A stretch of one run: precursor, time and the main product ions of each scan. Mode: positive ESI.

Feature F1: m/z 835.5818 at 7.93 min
{"mz": [835.5815],
 "ab": [999]}

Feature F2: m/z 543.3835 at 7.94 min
{"mz": [59.0506,99.0795,115.0733,117.0893,157.1209,175.1329,176.1350,233.1727,255.1561,291.2179,313.1991,314.2042,331.2083,332.2121,371.2445,372.2429,389.2537,390.2561,429.2822,447.2968,448.2915,487.3323,505.3318,506.3475],
 "ab": [95,108,118,999,142,411,98,345,219,80,479,71,133,62,211,85,722,105,188,368,125,230,328,71]}

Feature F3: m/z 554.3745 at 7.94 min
{"mz": [117.0911,551.3649,551.8668,552.3682,554.3745],
 "ab": [11,20,18,7,999]}

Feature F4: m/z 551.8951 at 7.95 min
{"mz": [59.0501,117.0900,175.1304,203.1114,232.1314,233.1741,249.1003,289.1314,310.1873,313.2022,331.2070,347.1725,389.2535,405.2134,429.2853,447.2927,505.3394,522.3458,545.3630],
 "ab": [239,999,449,435,449,648,233,233,286,334,620,486,432,267,314,286,399,300,309]}

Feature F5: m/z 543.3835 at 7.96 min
{"mz": [59.0511,81.0303,99.0800,115.0732,117.0894,118.0906,157.1182,175.1307,233.1735,255.1550,273.1629,313.1985,314.2003,331.2082,332.2144,371.2409,372.2415,389.2503,390.2507,429.2912,445.2763,447.2928,448.2988,487.3256,505.3349,506.3383],
 "ab": [89,81,123,112,999,72,84,459,144,226,76,321,110,429,75,282,82,940,117,187,108,678,89,187,458,123]}

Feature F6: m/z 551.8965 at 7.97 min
{"mz": [117.0902,157.1211,175.1344,182.9512,186.1230,233.1776,313.2016,371.2360,372.2494,389.2523,429.2813,447.2923,503.3177,505.3378],
 "ab": [942,358,535,418,400,305,319,382,269,999,276,726,368,517]}

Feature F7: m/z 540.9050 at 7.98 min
{"mz": [99.0786,115.0728,117.0891,146.9731,157.1204,175.1326,233.1734,255.1527,260.9685,311.1673,313.2007,313.2739,329.1797,331.2106,347.1878,353.2639,367.1873,371.2428,387.2424,389.2527,390.2536,429.2824,447.2939,448.2935,487.3298,497.2801,505.3357,506.3405],
 "ab": [166,156,628,151,137,345,322,132,270,184,375,262,187,553,203,100,106,245,96,999,158,122,873,100,215,310,619,136]}

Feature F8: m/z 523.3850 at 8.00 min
{"mz": [95.0885,146.9716,164.9832,221.0078,239.0137,239.2366,311.1672,313.2067,313.2754,314.2747,327.1602,329.1770,330.1839,331.2139,346.1921,347.1892,348.1943,369.2274,383.1661,385.2053,402.2190,403.2160,404.2155,405.2194,406.2178,459.2404,477.2510,521.3480],
 "ab": [88,144,246,101,83,93,310,134,514,133,128,405,101,116,78,336,68,83,187,70,169,999,180,170,63,67,66,64]}

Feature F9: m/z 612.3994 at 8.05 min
{"mz": [117.0539,117.0903,194.0874,223.1096,371.2032,547.2279,554.3715,583.3959,583.9005,584.3951,609.3494,610.3466,610.4102,612.3990],
 "ab": [35,17,7,6,7,6,7,27,29,12,11,13,7,999]}

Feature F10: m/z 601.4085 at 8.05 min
{"mz": [81.0331,117.0525,117.0912,118.0559,175.0951,233.1376,255.1558,313.1609,331.1737,371.2010,389.2154,447.2587,487.2860,545.3398],
 "ab": [57,999,72,37,137,95,47,89,55,70,48,68,55,55]}

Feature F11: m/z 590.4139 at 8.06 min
{"mz": [117.0527,117.0900,131.0725,175.1314,343.1958,554.3724,554.8790,555.3797],
 "ab": [768,425,134,133,370,999,326,248]}

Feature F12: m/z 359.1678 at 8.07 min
{"mz": [128.9626,138.9835,140.9835,144.9563,150.9830,151.0183,154.9625,154.9769,157.0143,164.9974,165.9694,167.0025,168.9943,170.9740,175.0189,176.9824,178.9772,180.9828,183.0104,186.0113,189.0032,192.9898,199.0178,213.0305,227.0496,307.1144,357.1535,359.1680],
 "ab": [139,122,216,128,119,163,151,176,138,178,122,177,180,159,151,138,999,123,132,117,125,124,115,189,235,119,288,800]}

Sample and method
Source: Mus musculus
Instrument: impact
Study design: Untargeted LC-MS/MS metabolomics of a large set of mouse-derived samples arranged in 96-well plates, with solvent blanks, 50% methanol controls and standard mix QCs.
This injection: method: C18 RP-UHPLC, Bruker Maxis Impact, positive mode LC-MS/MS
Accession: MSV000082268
